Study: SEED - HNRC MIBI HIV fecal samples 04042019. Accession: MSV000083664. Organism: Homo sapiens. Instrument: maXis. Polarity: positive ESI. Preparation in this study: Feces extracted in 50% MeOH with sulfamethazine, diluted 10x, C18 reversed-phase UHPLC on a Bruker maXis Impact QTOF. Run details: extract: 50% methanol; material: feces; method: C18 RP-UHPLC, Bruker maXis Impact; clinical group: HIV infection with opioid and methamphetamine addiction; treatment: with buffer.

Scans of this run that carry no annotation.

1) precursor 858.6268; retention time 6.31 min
Mz 316.191 Int 1000, Mz 317.194 Int 159, Mz 758.484 Int 63

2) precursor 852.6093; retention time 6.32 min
Mz 133.089 Int 47, Mz 277.221 Int 35, Mz 310.174 Int 105, Mz 311.131 Int 245, Mz 312.134 Int 33, Mz 316.191 Int 1000
Mz 328.185 Int 182, Mz 329.189 Int 33, Mz 346.194 Int 47, Mz 399.223 Int 85, Mz 537.399 Int 49, Mz 581.391 Int 817
Mz 582.394 Int 272, Mz 583.394 Int 55, Mz 599.402 Int 49, Mz 735.497 Int 32, Mz 752.526 Int 181, Mz 753.526 Int 99
Mz 757.480 Int 920, Mz 758.484 Int 364, Mz 759.487 Int 72

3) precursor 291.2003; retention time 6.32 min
Mz 90.059 Int 111, Mz 95.089 Int 91, Mz 109.994 Int 101, Mz 112.042 Int 184, Mz 128.007 Int 204, Mz 142.992 Int 145
Mz 144.035 Int 93, Mz 164.029 Int 83, Mz 223.143 Int 291, Mz 224.146 Int 78, Mz 225.154 Int 88, Mz 231.131 Int 81
Mz 235.063 Int 172, Mz 241.150 Int 155, Mz 243.167 Int 115, Mz 259.161 Int 323, Mz 261.179 Int 93, Mz 266.183 Int 907
Mz 267.183 Int 109, Mz 282.176 Int 111, Mz 284.195 Int 1000, Mz 285.196 Int 163

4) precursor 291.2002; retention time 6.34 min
Mz 71.956 Int 60, Mz 98.964 Int 68, Mz 112.039 Int 107, Mz 128.004 Int 180, Mz 130.018 Int 71, Mz 142.991 Int 121
Mz 217.054 Int 84, Mz 223.142 Int 263, Mz 225.155 Int 75, Mz 235.068 Int 160, Mz 239.139 Int 60, Mz 241.151 Int 239
Mz 243.168 Int 82, Mz 254.214 Int 180, Mz 259.164 Int 378, Mz 261.175 Int 170, Mz 266.182 Int 836, Mz 267.188 Int 66
Mz 277.174 Int 111, Mz 283.152 Int 72, Mz 284.192 Int 1000, Mz 285.197 Int 166

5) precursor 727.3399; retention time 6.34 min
Mz 121.068 Int 8, Mz 133.089 Int 17, Mz 165.094 Int 6, Mz 233.193 Int 7, Mz 277.219 Int 14, Mz 313.279 Int 54
Mz 314.281 Int 10, Mz 607.388 Int 9, Mz 625.400 Int 26, Mz 626.402 Int 28, Mz 627.407 Int 52, Mz 628.404 Int 6
Mz 647.448 Int 7, Mz 727.340 Int 1000

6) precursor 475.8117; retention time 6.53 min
Mz 89.063 Int 553, Mz 102.070 Int 145, Mz 121.067 Int 1000, Mz 133.089 Int 874, Mz 135.085 Int 135, Mz 144.080 Int 151
Mz 147.083 Int 376, Mz 149.099 Int 114, Mz 165.094 Int 372, Mz 177.115 Int 327, Mz 221.142 Int 128, Mz 233.075 Int 106
Mz 233.195 Int 871, Mz 234.198 Int 182, Mz 243.123 Int 116, Mz 277.221 Int 410, Mz 287.152 Int 189, Mz 363.182 Int 292
Mz 407.211 Int 479, Mz 408.214 Int 126, Mz 451.238 Int 456, Mz 452.238 Int 129

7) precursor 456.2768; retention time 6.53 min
Mz 89.063 Int 65, Mz 121.068 Int 151, Mz 122.071 Int 21, Mz 133.089 Int 99, Mz 147.083 Int 34, Mz 149.100 Int 22
Mz 165.095 Int 36, Mz 177.117 Int 46, Mz 233.074 Int 24, Mz 233.194 Int 94, Mz 243.125 Int 20, Mz 277.221 Int 32
Mz 287.152 Int 27, Mz 363.184 Int 37, Mz 375.206 Int 22, Mz 407.208 Int 71, Mz 451.236 Int 72, Mz 452.239 Int 27
Mz 453.268 Int 168, Mz 453.769 Int 130, Mz 454.273 Int 39, Mz 456.275 Int 1000

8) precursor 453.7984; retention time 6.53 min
Mz 89.062 Int 419, Mz 93.074 Int 115, Mz 121.068 Int 1000, Mz 133.089 Int 515, Mz 135.083 Int 101, Mz 144.081 Int 95
Mz 147.083 Int 209, Mz 149.099 Int 103, Mz 165.094 Int 336, Mz 177.116 Int 180, Mz 199.098 Int 98, Mz 233.194 Int 524
Mz 234.198 Int 111, Mz 243.124 Int 114, Mz 271.158 Int 100, Mz 277.221 Int 215, Mz 287.151 Int 108, Mz 363.181 Int 119
Mz 375.211 Int 92, Mz 407.211 Int 321, Mz 451.238 Int 331, Mz 452.238 Int 100

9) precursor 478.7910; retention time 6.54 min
Mz 87.047 Int 49, Mz 89.063 Int 277, Mz 93.073 Int 79, Mz 102.070 Int 80, Mz 121.068 Int 593, Mz 122.071 Int 58
Mz 124.083 Int 58, Mz 133.089 Int 368, Mz 147.083 Int 153, Mz 149.099 Int 72, Mz 165.095 Int 175, Mz 166.095 Int 51
Mz 177.116 Int 133, Mz 233.194 Int 287, Mz 234.197 Int 60, Mz 277.221 Int 140, Mz 363.184 Int 84, Mz 407.209 Int 125
Mz 451.237 Int 131, Mz 475.782 Int 253, Mz 476.284 Int 148, Mz 478.790 Int 1000

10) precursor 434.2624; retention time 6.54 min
Mz 73.031 Int 80, Mz 89.062 Int 274, Mz 91.057 Int 91, Mz 93.072 Int 134, Mz 102.071 Int 75, Mz 103.057 Int 91
Mz 121.068 Int 1000, Mz 122.071 Int 99, Mz 124.083 Int 46, Mz 133.089 Int 368, Mz 147.084 Int 167, Mz 149.100 Int 51
Mz 165.094 Int 226, Mz 177.116 Int 110, Mz 233.074 Int 53, Mz 233.194 Int 164, Mz 277.102 Int 58, Mz 277.220 Int 56
Mz 431.254 Int 441, Mz 431.755 Int 459, Mz 432.255 Int 127, Mz 434.262 Int 250

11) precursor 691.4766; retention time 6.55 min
Mz 87.047 Int 85, Mz 89.063 Int 418, Mz 121.069 Int 249, Mz 131.074 Int 77, Mz 133.090 Int 822, Mz 134.093 Int 59
Mz 147.085 Int 229, Mz 149.100 Int 111, Mz 163.116 Int 58, Mz 165.096 Int 280, Mz 175.102 Int 78, Mz 177.117 Int 338
Mz 191.112 Int 71, Mz 209.122 Int 99, Mz 221.144 Int 67, Mz 233.196 Int 865, Mz 234.199 Int 164, Mz 259.212 Int 109
Mz 275.243 Int 52, Mz 277.223 Int 1000, Mz 278.226 Int 222, Mz 321.250 Int 108

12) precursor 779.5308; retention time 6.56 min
Mz 87.047 Int 102, Mz 89.063 Int 427, Mz 121.069 Int 172, Mz 131.074 Int 113, Mz 133.090 Int 910, Mz 134.093 Int 69
Mz 147.085 Int 187, Mz 149.100 Int 98, Mz 165.096 Int 225, Mz 175.102 Int 123, Mz 177.117 Int 420, Mz 191.112 Int 77
Mz 209.123 Int 82, Mz 221.144 Int 86, Mz 233.196 Int 724, Mz 234.199 Int 132, Mz 259.212 Int 127, Mz 277.223 Int 1000
Mz 278.227 Int 207, Mz 303.239 Int 59, Mz 321.250 Int 126, Mz 779.530 Int 75

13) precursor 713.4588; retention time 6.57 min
Mz 133.090 Int 7, Mz 387.230 Int 6, Mz 710.510 Int 5, Mz 713.459 Int 1000

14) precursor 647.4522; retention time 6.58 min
Mz 87.048 Int 79, Mz 89.063 Int 481, Mz 121.069 Int 352, Mz 131.075 Int 59, Mz 133.090 Int 766, Mz 134.094 Int 60
Mz 135.085 Int 44, Mz 147.085 Int 273, Mz 149.101 Int 126, Mz 163.117 Int 59, Mz 165.096 Int 316, Mz 175.103 Int 49
Mz 177.118 Int 276, Mz 191.112 Int 63, Mz 209.123 Int 103, Mz 221.144 Int 45, Mz 233.197 Int 1000, Mz 234.200 Int 184
Mz 259.213 Int 91, Mz 277.224 Int 985, Mz 278.227 Int 205, Mz 321.250 Int 77

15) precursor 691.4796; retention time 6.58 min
Mz 87.048 Int 80, Mz 89.063 Int 444, Mz 121.069 Int 265, Mz 131.075 Int 77, Mz 133.090 Int 800, Mz 134.094 Int 59
Mz 147.085 Int 235, Mz 149.101 Int 112, Mz 163.117 Int 53, Mz 165.096 Int 279, Mz 175.102 Int 73, Mz 177.118 Int 318
Mz 191.112 Int 70, Mz 193.128 Int 48, Mz 209.123 Int 93, Mz 221.145 Int 64, Mz 233.197 Int 894, Mz 234.200 Int 166
Mz 259.213 Int 102, Mz 277.224 Int 1000, Mz 278.227 Int 211, Mz 321.251 Int 91

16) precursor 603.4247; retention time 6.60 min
Mz 87.048 Int 58, Mz 89.063 Int 438, Mz 121.069 Int 380, Mz 122.072 Int 38, Mz 133.090 Int 658, Mz 134.094 Int 52
Mz 135.085 Int 47, Mz 147.085 Int 276, Mz 149.101 Int 119, Mz 163.117 Int 61, Mz 165.096 Int 340, Mz 166.100 Int 40
Mz 177.118 Int 220, Mz 191.112 Int 50, Mz 209.123 Int 99, Mz 233.197 Int 1000, Mz 234.200 Int 191, Mz 259.213 Int 68
Mz 277.224 Int 879, Mz 278.227 Int 187, Mz 321.251 Int 59, Mz 491.297 Int 38

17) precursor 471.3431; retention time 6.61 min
Mz 89.063 Int 389, Mz 91.058 Int 44, Mz 93.073 Int 70, Mz 119.053 Int 52, Mz 119.089 Int 53, Mz 121.069 Int 943
Mz 122.072 Int 85, Mz 133.090 Int 393, Mz 135.085 Int 65, Mz 147.085 Int 343, Mz 149.101 Int 104, Mz 159.122 Int 54
Mz 163.117 Int 53, Mz 165.096 Int 573, Mz 166.100 Int 73, Mz 177.120 Int 118, Mz 209.123 Int 149, Mz 233.196 Int 1000
Mz 234.200 Int 200, Mz 277.224 Int 548, Mz 278.227 Int 120, Mz 359.215 Int 121

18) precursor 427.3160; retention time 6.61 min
Mz 89.064 Int 254, Mz 91.058 Int 45, Mz 93.074 Int 79, Mz 119.053 Int 42, Mz 119.089 Int 47, Mz 121.069 Int 1000
Mz 122.073 Int 100, Mz 133.090 Int 242, Mz 135.085 Int 54, Mz 147.085 Int 237, Mz 149.101 Int 58, Mz 150.073 Int 44
Mz 163.117 Int 44, Mz 165.096 Int 509, Mz 166.099 Int 50, Mz 177.130 Int 59, Mz 209.123 Int 110, Mz 233.197 Int 631
Mz 234.200 Int 118, Mz 277.224 Int 229, Mz 278.228 Int 50, Mz 315.188 Int 138

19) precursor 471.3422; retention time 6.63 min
Mz 89.063 Int 389, Mz 93.074 Int 71, Mz 119.053 Int 51, Mz 119.089 Int 61, Mz 121.069 Int 945, Mz 122.072 Int 99
Mz 133.090 Int 413, Mz 135.084 Int 69, Mz 147.085 Int 355, Mz 148.088 Int 49, Mz 149.100 Int 109, Mz 159.121 Int 49
Mz 163.117 Int 62, Mz 165.096 Int 589, Mz 166.099 Int 66, Mz 177.120 Int 100, Mz 209.123 Int 149, Mz 233.196 Int 1000
Mz 234.199 Int 192, Mz 277.223 Int 552, Mz 278.227 Int 122, Mz 359.215 Int 111

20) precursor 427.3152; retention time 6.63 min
Mz 89.063 Int 260, Mz 91.058 Int 46, Mz 93.073 Int 93, Mz 119.053 Int 42, Mz 119.089 Int 47, Mz 121.069 Int 1000
Mz 122.072 Int 96, Mz 133.090 Int 230, Mz 135.085 Int 47, Mz 147.085 Int 248, Mz 149.101 Int 67, Mz 150.073 Int 41
Mz 163.116 Int 34, Mz 165.096 Int 487, Mz 166.100 Int 59, Mz 177.131 Int 73, Mz 209.122 Int 102, Mz 233.196 Int 617
Mz 234.199 Int 126, Mz 277.223 Int 248, Mz 278.227 Int 43, Mz 315.188 Int 132

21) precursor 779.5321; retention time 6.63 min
Mz 87.048 Int 108, Mz 89.063 Int 452, Mz 121.069 Int 188, Mz 131.074 Int 125, Mz 133.090 Int 943, Mz 134.094 Int 68
Mz 147.085 Int 203, Mz 149.100 Int 112, Mz 165.096 Int 237, Mz 175.102 Int 124, Mz 177.117 Int 420, Mz 191.112 Int 78
Mz 209.123 Int 79, Mz 221.144 Int 94, Mz 233.196 Int 765, Mz 234.200 Int 139, Mz 259.212 Int 126, Mz 277.223 Int 1000
Mz 278.227 Int 211, Mz 303.239 Int 61, Mz 321.250 Int 126, Mz 779.531 Int 74

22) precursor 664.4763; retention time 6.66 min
Mz 89.063 Int 382, Mz 121.069 Int 200, Mz 131.074 Int 71, Mz 133.090 Int 849, Mz 147.084 Int 165, Mz 149.100 Int 72
Mz 165.096 Int 286, Mz 175.101 Int 80, Mz 177.117 Int 411, Mz 191.112 Int 73, Mz 209.123 Int 113, Mz 221.144 Int 96
Mz 233.196 Int 719, Mz 234.199 Int 133, Mz 259.212 Int 91, Mz 277.223 Int 1000, Mz 278.227 Int 224, Mz 321.249 Int 150
Mz 535.321 Int 99, Mz 647.449 Int 332, Mz 648.453 Int 132, Mz 664.476 Int 389

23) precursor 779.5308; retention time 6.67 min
Mz 87.048 Int 109, Mz 89.063 Int 453, Mz 121.069 Int 187, Mz 131.074 Int 122, Mz 133.090 Int 946, Mz 134.093 Int 64
Mz 147.085 Int 205, Mz 149.100 Int 106, Mz 165.095 Int 235, Mz 175.101 Int 136, Mz 177.117 Int 448, Mz 191.112 Int 79
Mz 193.127 Int 65, Mz 209.123 Int 82, Mz 221.143 Int 91, Mz 233.196 Int 745, Mz 234.199 Int 137, Mz 259.211 Int 122
Mz 277.223 Int 1000, Mz 278.226 Int 211, Mz 321.249 Int 143, Mz 779.529 Int 78

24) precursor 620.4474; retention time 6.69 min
Mz 89.063 Int 382, Mz 121.068 Int 238, Mz 131.074 Int 57, Mz 133.089 Int 837, Mz 134.093 Int 63, Mz 147.084 Int 190
Mz 149.100 Int 73, Mz 165.095 Int 345, Mz 177.116 Int 379, Mz 191.111 Int 59, Mz 209.122 Int 136, Mz 221.143 Int 87
Mz 233.195 Int 755, Mz 234.199 Int 139, Mz 259.211 Int 78, Mz 277.222 Int 1000, Mz 278.225 Int 204, Mz 321.248 Int 153
Mz 491.293 Int 175, Mz 603.420 Int 351, Mz 604.423 Int 135, Mz 620.447 Int 256

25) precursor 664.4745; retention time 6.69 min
Mz 89.063 Int 401, Mz 121.068 Int 205, Mz 131.074 Int 75, Mz 133.089 Int 921, Mz 147.084 Int 171, Mz 149.100 Int 82
Mz 165.095 Int 304, Mz 175.101 Int 79, Mz 177.116 Int 420, Mz 191.111 Int 79, Mz 209.122 Int 132, Mz 221.143 Int 106
Mz 233.195 Int 724, Mz 234.199 Int 130, Mz 259.211 Int 93, Mz 277.222 Int 1000, Mz 278.225 Int 222, Mz 321.249 Int 165
Mz 535.320 Int 122, Mz 647.447 Int 353, Mz 648.451 Int 145, Mz 664.474 Int 415

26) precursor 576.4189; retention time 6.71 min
Mz 89.062 Int 404, Mz 121.068 Int 364, Mz 133.089 Int 811, Mz 134.092 Int 61, Mz 147.084 Int 215, Mz 149.099 Int 96
Mz 163.116 Int 56, Mz 165.094 Int 433, Mz 177.116 Int 352, Mz 209.121 Int 182, Mz 221.142 Int 75, Mz 233.194 Int 785
Mz 234.198 Int 152, Mz 259.210 Int 70, Mz 277.221 Int 1000, Mz 278.225 Int 201, Mz 321.248 Int 121, Mz 447.266 Int 226
Mz 448.269 Int 60, Mz 559.392 Int 294, Mz 560.395 Int 99, Mz 576.418 Int 127

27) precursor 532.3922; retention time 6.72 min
Mz 89.062 Int 454, Mz 121.068 Int 582, Mz 133.089 Int 856, Mz 147.084 Int 297, Mz 149.099 Int 98, Mz 163.115 Int 72
Mz 165.095 Int 645, Mz 166.098 Int 72, Mz 177.116 Int 334, Mz 209.121 Int 264, Mz 221.142 Int 63, Mz 233.194 Int 993
Mz 234.198 Int 181, Mz 277.221 Int 1000, Mz 278.225 Int 219, Mz 315.185 Int 67, Mz 321.248 Int 128, Mz 359.211 Int 61
Mz 403.239 Int 438, Mz 404.242 Int 102, Mz 515.365 Int 280, Mz 516.368 Int 89

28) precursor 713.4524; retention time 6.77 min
Mz 133.088 Int 9, Mz 713.452 Int 1000

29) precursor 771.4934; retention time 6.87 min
Mz 133.088 Int 9, Mz 399.292 Int 32, Mz 400.291 Int 6, Mz 768.545 Int 7, Mz 769.478 Int 24, Mz 771.494 Int 1000

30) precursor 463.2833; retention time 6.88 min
Mz 89.065 Int 150, Mz 121.068 Int 291, Mz 127.041 Int 144, Mz 133.089 Int 176, Mz 147.083 Int 156, Mz 171.096 Int 112
Mz 186.090 Int 120, Mz 199.095 Int 278, Mz 331.176 Int 145, Mz 360.210 Int 132, Mz 397.244 Int 370, Mz 398.252 Int 128
Mz 399.240 Int 111, Mz 407.210 Int 194, Mz 415.259 Int 699, Mz 416.256 Int 242, Mz 421.270 Int 160, Mz 433.267 Int 912
Mz 434.266 Int 233, Mz 451.274 Int 1000, Mz 460.774 Int 114, Mz 461.278 Int 226

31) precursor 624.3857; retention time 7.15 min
Mz 477.994 Int 39, Mz 540.012 Int 88, Mz 558.021 Int 31, Mz 622.034 Int 761, Mz 624.386 Int 1000

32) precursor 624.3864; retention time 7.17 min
Mz 476.001 Int 30, Mz 477.994 Int 44, Mz 540.012 Int 124, Mz 558.023 Int 41, Mz 622.034 Int 1000, Mz 624.386 Int 919

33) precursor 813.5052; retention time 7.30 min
Mz 101.062 Int 22, Mz 102.065 Int 10, Mz 277.220 Int 8, Mz 278.222 Int 6, Mz 809.551 Int 7, Mz 810.553 Int 14
Mz 813.505 Int 1000

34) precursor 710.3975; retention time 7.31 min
Mz 86.006 Int 7, Mz 89.062 Int 12, Mz 132.026 Int 11, Mz 133.089 Int 16, Mz 174.061 Int 11, Mz 175.063 Int 8
Mz 176.062 Int 8, Mz 218.085 Int 7, Mz 219.086 Int 9, Mz 233.192 Int 28, Mz 234.197 Int 10, Mz 259.213 Int 7
Mz 277.217 Int 29, Mz 278.225 Int 11, Mz 321.245 Int 10, Mz 343.223 Int 9, Mz 651.410 Int 13, Mz 707.437 Int 14
Mz 707.870 Int 8, Mz 708.494 Int 9, Mz 710.397 Int 1000

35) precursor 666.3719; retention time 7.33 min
Mz 89.064 Int 8, Mz 131.036 Int 8, Mz 133.087 Int 19, Mz 147.084 Int 8, Mz 174.061 Int 10, Mz 177.115 Int 9
Mz 216.928 Int 7, Mz 220.084 Int 7, Mz 233.192 Int 31, Mz 234.199 Int 9, Mz 277.220 Int 23, Mz 321.245 Int 7
Mz 607.385 Int 20, Mz 608.388 Int 11, Mz 663.422 Int 9, Mz 663.878 Int 6, Mz 664.359 Int 7, Mz 666.371 Int 1000

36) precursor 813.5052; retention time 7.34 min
Mz 101.063 Int 22, Mz 102.062 Int 9, Mz 165.086 Int 6, Mz 184.076 Int 10, Mz 193.088 Int 14, Mz 277.221 Int 10
Mz 278.227 Int 6, Mz 464.284 Int 8, Mz 708.412 Int 8, Mz 752.399 Int 5, Mz 753.414 Int 20, Mz 754.417 Int 10
Mz 809.556 Int 5, Mz 810.551 Int 8, Mz 811.387 Int 48, Mz 811.547 Int 10, Mz 813.506 Int 1000

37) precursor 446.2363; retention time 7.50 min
Mz 121.067 Int 48, Mz 430.244 Int 69, Mz 443.339 Int 162, Mz 444.345 Int 47, Mz 444.370 Int 62, Mz 446.235 Int 1000

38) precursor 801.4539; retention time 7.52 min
Mz 69.036 Int 70, Mz 113.062 Int 193, Mz 254.215 Int 1000, Mz 255.218 Int 162, Mz 392.203 Int 31, Mz 409.221 Int 64
Mz 494.309 Int 47, Mz 645.410 Int 725, Mz 646.413 Int 332, Mz 647.412 Int 96

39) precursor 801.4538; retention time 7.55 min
Mz 69.036 Int 65, Mz 113.063 Int 172, Mz 115.077 Int 36, Mz 227.053 Int 35, Mz 254.215 Int 1000, Mz 255.218 Int 188
Mz 409.220 Int 64, Mz 494.312 Int 53, Mz 538.526 Int 68, Mz 539.529 Int 35, Mz 645.409 Int 698, Mz 646.413 Int 249
Mz 647.413 Int 78, Mz 799.466 Int 53

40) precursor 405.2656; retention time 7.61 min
Mz 293.140 Int 28, Mz 403.283 Int 21, Mz 405.266 Int 1000

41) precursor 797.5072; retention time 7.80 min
Mz 129.094 Int 36, Mz 130.095 Int 10, Mz 166.096 Int 5, Mz 233.192 Int 7, Mz 277.215 Int 11, Mz 278.232 Int 5
Mz 353.269 Int 6, Mz 536.508 Int 8, Mz 538.535 Int 23, Mz 539.528 Int 6, Mz 713.442 Int 5, Mz 793.555 Int 6
Mz 794.558 Int 16, Mz 797.509 Int 1000

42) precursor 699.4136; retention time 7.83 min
Mz 129.094 Int 92, Mz 163.081 Int 19, Mz 164.082 Int 14, Mz 165.086 Int 14, Mz 233.191 Int 21, Mz 361.196 Int 12
Mz 696.459 Int 15, Mz 697.438 Int 23, Mz 699.412 Int 1000

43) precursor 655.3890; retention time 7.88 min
Mz 121.070 Int 25, Mz 129.093 Int 468, Mz 233.192 Int 65, Mz 277.222 Int 23, Mz 655.387 Int 1000

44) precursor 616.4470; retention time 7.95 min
Mz 121.068 Int 40, Mz 125.994 Int 33, Mz 129.093 Int 1000, Mz 130.096 Int 89, Mz 233.192 Int 70, Mz 277.219 Int 83
Mz 351.964 Int 38, Mz 393.973 Int 62, Mz 413.981 Int 57, Mz 415.975 Int 56, Mz 455.992 Int 59, Mz 457.987 Int 37
Mz 475.998 Int 41, Mz 477.994 Int 118, Mz 540.011 Int 228, Mz 558.022 Int 82, Mz 616.447 Int 132

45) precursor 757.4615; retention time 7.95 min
Mz 133.086 Int 11, Mz 177.093 Int 34, Mz 178.097 Int 21, Mz 179.096 Int 10, Mz 277.221 Int 16, Mz 339.269 Int 9
Mz 464.286 Int 44, Mz 754.491 Int 23, Mz 755.454 Int 8, Mz 757.460 Int 1000

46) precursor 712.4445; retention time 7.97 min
Mz 89.061 Int 44, Mz 133.088 Int 41, Mz 177.095 Int 187, Mz 178.098 Int 81, Mz 179.098 Int 22, Mz 199.098 Int 11
Mz 233.193 Int 15, Mz 271.154 Int 17, Mz 278.227 Int 19, Mz 375.231 Int 12, Mz 437.243 Int 13, Mz 701.408 Int 12
Mz 709.461 Int 211, Mz 709.923 Int 14, Mz 710.458 Int 118, Mz 712.443 Int 1000

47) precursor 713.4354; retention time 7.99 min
Mz 80.950 Int 7, Mz 89.062 Int 8, Mz 133.089 Int 13, Mz 177.094 Int 21, Mz 177.123 Int 6, Mz 178.097 Int 24
Mz 199.099 Int 7, Mz 277.216 Int 5, Mz 656.423 Int 6, Mz 709.443 Int 6, Mz 710.480 Int 11, Mz 711.453 Int 10
Mz 713.433 Int 1000

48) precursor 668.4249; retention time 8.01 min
Mz 89.065 Int 14, Mz 91.056 Int 8, Mz 133.090 Int 24, Mz 159.094 Int 8, Mz 177.096 Int 109, Mz 178.099 Int 56
Mz 266.129 Int 12, Mz 277.227 Int 7, Mz 278.234 Int 8, Mz 303.139 Int 7, Mz 665.436 Int 121, Mz 666.439 Int 41
Mz 668.423 Int 1000

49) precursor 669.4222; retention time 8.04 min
Mz 133.090 Int 33, Mz 177.096 Int 15, Mz 177.118 Int 9, Mz 178.100 Int 25, Mz 243.120 Int 9, Mz 666.454 Int 14
Mz 669.423 Int 1000

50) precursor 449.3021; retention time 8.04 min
Mz 337.162 Int 33, Mz 446.286 Int 257, Mz 447.290 Int 151, Mz 449.302 Int 1000

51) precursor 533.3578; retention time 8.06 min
Mz 111.042 Int 5, Mz 133.090 Int 6, Mz 196.110 Int 5, Mz 211.102 Int 5, Mz 233.196 Int 6, Mz 277.221 Int 7
Mz 283.155 Int 6, Mz 299.158 Int 6, Mz 421.235 Int 7, Mz 533.358 Int 1000

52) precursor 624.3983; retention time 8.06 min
Mz 478.002 Int 46, Mz 540.019 Int 125, Mz 558.031 Int 39, Mz 622.044 Int 1000, Mz 624.399 Int 84

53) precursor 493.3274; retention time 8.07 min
Mz 155.074 Int 36, Mz 307.120 Int 39, Mz 490.337 Int 294, Mz 491.337 Int 55, Mz 493.328 Int 1000

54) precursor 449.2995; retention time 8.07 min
Mz 166.101 Int 43, Mz 446.283 Int 172, Mz 447.289 Int 113, Mz 449.299 Int 1000

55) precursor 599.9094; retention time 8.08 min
Mz 89.062 Int 484, Mz 133.070 Int 263, Mz 133.090 Int 582, Mz 177.097 Int 1000, Mz 213.097 Int 268, Mz 239.113 Int 266

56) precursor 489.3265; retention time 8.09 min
Mz 277.223 Int 6, Mz 377.192 Int 14, Mz 387.255 Int 7, Mz 486.367 Int 6, Mz 489.326 Int 1000

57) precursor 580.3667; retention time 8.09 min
Mz 89.061 Int 11, Mz 121.071 Int 11, Mz 133.089 Int 34, Mz 177.096 Int 19, Mz 177.116 Int 15, Mz 178.097 Int 11
Mz 199.100 Int 16, Mz 213.095 Int 20, Mz 239.113 Int 14, Mz 351.237 Int 12, Mz 567.334 Int 13, Mz 577.377 Int 224
Mz 578.333 Int 14, Mz 578.383 Int 115, Mz 580.366 Int 1000

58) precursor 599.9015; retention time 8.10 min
Mz 89.063 Int 1000, Mz 133.091 Int 929, Mz 177.113 Int 867, Mz 213.097 Int 672, Mz 558.354 Int 947

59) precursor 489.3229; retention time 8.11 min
Mz 138.068 Int 14, Mz 377.198 Int 19, Mz 489.323 Int 1000

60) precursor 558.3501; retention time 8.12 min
Mz 89.063 Int 35, Mz 133.090 Int 17, Mz 177.094 Int 107, Mz 233.193 Int 33, Mz 277.223 Int 23, Mz 555.342 Int 25
Mz 558.350 Int 1000

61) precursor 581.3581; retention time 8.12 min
Mz 90.978 Int 11, Mz 578.369 Int 18, Mz 579.373 Int 15, Mz 581.357 Int 1000

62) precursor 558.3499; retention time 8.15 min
Mz 89.063 Int 61, Mz 177.096 Int 91, Mz 233.199 Int 39, Mz 239.110 Int 33, Mz 558.349 Int 1000

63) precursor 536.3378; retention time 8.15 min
Mz 133.088 Int 50, Mz 177.097 Int 53, Mz 239.110 Int 47, Mz 282.279 Int 41, Mz 425.208 Int 89, Mz 497.278 Int 62
Mz 533.347 Int 368, Mz 534.356 Int 241, Mz 536.337 Int 1000
